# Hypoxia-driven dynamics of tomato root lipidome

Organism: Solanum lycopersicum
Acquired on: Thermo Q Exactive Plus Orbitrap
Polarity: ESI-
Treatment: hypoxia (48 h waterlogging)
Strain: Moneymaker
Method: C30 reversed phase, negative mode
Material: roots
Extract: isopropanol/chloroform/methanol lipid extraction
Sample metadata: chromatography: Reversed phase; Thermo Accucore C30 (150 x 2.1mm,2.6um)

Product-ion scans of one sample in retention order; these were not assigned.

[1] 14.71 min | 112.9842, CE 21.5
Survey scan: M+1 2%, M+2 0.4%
strong (>30%): 68.994
medium (5-30%): 112.984

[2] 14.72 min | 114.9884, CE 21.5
strong (>30%): 68.994 99.924
medium (5-30%): 114.989 51.064

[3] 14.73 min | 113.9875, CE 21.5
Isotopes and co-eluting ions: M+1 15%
strong (>30%): 68.994 69.998
medium (5-30%): 113.988
weak (<5%): 97.930

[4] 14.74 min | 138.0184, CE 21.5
strong (>30%): 138.018
medium (5-30%): 108.021
weak (<5%): 90.001 85.990

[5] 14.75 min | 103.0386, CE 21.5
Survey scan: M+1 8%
strong (>30%): 57.033 103.039
medium (5-30%): 100.925 59.049 77.878

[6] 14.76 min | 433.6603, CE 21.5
strong (>30%): 389.379
medium (5-30%): 390.382 391.357

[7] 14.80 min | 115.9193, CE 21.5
strong (>30%): 115.919
medium (5-30%): 99.924

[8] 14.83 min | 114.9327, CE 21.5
strong (>30%): 114.933 68.994 99.924
medium (5-30%): 97.930

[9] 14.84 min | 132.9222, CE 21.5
strong (>30%): 115.919
medium (5-30%): 132.922 100.932
weak (<5%): 116.920

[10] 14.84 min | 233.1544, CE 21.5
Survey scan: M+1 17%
strong (>30%): 233.154
medium (5-30%): 70.200 70.205
weak (<5%): 188.942 152.825 125.254 172.388 58.886

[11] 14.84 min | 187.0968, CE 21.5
strong (>30%): 187.097 125.096
medium (5-30%): 158.892 159.893 143.898 142.897 99.924
weak (<5%): 113.925

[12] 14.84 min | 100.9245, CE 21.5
strong (>30%): 100.925
medium (5-30%): 71.154 71.157
weak (<5%): 68.213 72.417 97.266 71.148

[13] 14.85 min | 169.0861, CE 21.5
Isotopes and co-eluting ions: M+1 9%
strong (>30%): 125.096 169.086
medium (5-30%): 71.049 125.060

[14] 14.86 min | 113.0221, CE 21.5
strong (>30%): 68.994

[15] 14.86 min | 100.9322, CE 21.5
strong (>30%): 100.932
medium (5-30%): 70.867
weak (<5%): 81.562 53.545 62.875 58.699 77.290

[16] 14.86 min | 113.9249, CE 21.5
strong (>30%): 68.994 69.998 113.925
medium (5-30%): 97.930
weak (<5%): 59.049

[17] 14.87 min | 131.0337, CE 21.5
strong (>30%): 113.925 87.044 99.924 131.033 85.064

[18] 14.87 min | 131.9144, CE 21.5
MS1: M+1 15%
strong (>30%): 115.919
medium (5-30%): 70.264 99.924 100.932
weak (<5%): 97.266 126.222 92.773

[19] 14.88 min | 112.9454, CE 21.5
strong (>30%): 68.994

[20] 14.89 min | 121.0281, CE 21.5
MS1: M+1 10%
strong (>30%): 121.028
medium (5-30%): 70.581 70.585
weak (<5%): 61.259

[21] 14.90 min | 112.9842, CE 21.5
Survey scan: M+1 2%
strong (>30%): 68.994
medium (5-30%): 112.984

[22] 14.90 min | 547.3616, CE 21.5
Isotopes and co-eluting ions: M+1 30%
strong (>30%): 112.984
medium (5-30%): 68.994
weak (<5%): 69.013

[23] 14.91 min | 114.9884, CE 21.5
strong (>30%): 99.924 68.994
medium (5-30%): 71.009 97.930 91.884

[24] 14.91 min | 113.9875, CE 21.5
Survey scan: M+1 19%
strong (>30%): 68.994 69.998
medium (5-30%): 113.988 97.930
weak (<5%): 59.049

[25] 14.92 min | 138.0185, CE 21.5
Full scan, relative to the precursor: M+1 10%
strong (>30%): 138.018
medium (5-30%): 97.267 108.020 108.534 88.813
weak (<5%): 113.137 68.798 53.646

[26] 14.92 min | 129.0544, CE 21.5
strong (>30%): 68.970 68.974
medium (5-30%): 129.055 99.924 85.028 87.073

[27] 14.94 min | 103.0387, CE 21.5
strong (>30%): 57.033 100.924
medium (5-30%): 59.049 103.039

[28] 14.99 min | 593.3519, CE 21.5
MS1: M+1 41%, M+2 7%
strong (>30%): 158.974 115.919
medium (5-30%): 100.932 386.358 464.970 208.093 508.470 141.138 241.051 68.968

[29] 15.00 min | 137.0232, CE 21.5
strong (>30%): 69.976 137.023 93.033 69.971 93.044

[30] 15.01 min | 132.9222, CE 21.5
strong (>30%): 115.919
medium (5-30%): 132.922 100.932 116.919

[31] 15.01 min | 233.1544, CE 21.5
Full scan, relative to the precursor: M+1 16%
strong (>30%): 233.154
weak (<5%): 83.049 188.941 200.939 73.021 67.088

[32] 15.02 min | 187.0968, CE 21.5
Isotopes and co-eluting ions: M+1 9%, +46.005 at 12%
strong (>30%): 187.097 125.096
medium (5-30%): 159.893 158.893 143.898 142.897 99.925
weak (<5%): 113.924 135.853 169.087

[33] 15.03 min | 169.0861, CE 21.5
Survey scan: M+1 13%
strong (>30%): 125.096 70.842 169.086
medium (5-30%): 70.845 57.709 103.861 115.229 69.502 69.705

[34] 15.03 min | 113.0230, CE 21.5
strong (>30%): 68.994

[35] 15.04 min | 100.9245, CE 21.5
strong (>30%): 100.924
medium (5-30%): 70.253 70.257
weak (<5%): 58.187 51.362

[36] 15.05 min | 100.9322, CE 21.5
strong (>30%): 100.932
medium (5-30%): 70.870 70.866
weak (<5%): 58.694

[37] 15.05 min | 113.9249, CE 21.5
strong (>30%): 68.994 69.998 113.925
weak (<5%): 97.930 57.033

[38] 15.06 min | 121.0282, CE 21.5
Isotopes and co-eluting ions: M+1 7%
strong (>30%): 121.028 70.162
weak (<5%): 50.186 87.902 81.003

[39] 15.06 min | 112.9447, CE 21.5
strong (>30%): 68.994

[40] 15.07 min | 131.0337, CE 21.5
strong (>30%): 68.926
medium (5-30%): 87.044 68.931 113.925 131.034 99.924
weak (<5%): 85.064 80.885 97.028

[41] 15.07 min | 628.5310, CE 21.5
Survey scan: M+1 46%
strong (>30%): 628.531
weak (<5%): 584.545 357.741 177.781 199.195 103.885 395.162 140.094

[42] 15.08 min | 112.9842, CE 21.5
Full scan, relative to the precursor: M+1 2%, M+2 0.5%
strong (>30%): 68.994
medium (5-30%): 112.984

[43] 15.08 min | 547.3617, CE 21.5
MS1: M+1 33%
strong (>30%): 112.984 68.912
medium (5-30%): 68.908 68.994
weak (<5%): 288.103 530.484 404.333 372.911 147.863

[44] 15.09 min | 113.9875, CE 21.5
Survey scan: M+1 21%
strong (>30%): 68.994 69.998
medium (5-30%): 113.988
weak (<5%): 74.945

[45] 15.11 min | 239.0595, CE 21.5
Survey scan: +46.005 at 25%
strong (>30%): 68.970 223.028
medium (5-30%): 195.139
weak (<5%): 98.875

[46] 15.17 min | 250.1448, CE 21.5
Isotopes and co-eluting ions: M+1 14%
strong (>30%): 250.145
medium (5-30%): 134.986
weak (<5%): 171.799 156.879 165.118

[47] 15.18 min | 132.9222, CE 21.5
strong (>30%): 115.919
medium (5-30%): 132.922 100.932
weak (<5%): 116.919

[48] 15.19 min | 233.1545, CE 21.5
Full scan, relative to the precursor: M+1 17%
strong (>30%): 233.154
weak (<5%): 108.126 190.885 227.766 53.037 149.901 83.048

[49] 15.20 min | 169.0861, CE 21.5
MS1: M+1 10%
strong (>30%): 125.096 169.086
medium (5-30%): 71.154 71.158 71.049 113.414 152.526 79.250

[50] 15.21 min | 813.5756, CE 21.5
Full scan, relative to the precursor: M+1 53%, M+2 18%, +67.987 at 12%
strong (>30%): 269.249 279.233
medium (5-30%): 726.517 253.092 536.472 396.947 331.089

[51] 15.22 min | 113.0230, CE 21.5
strong (>30%): 68.994
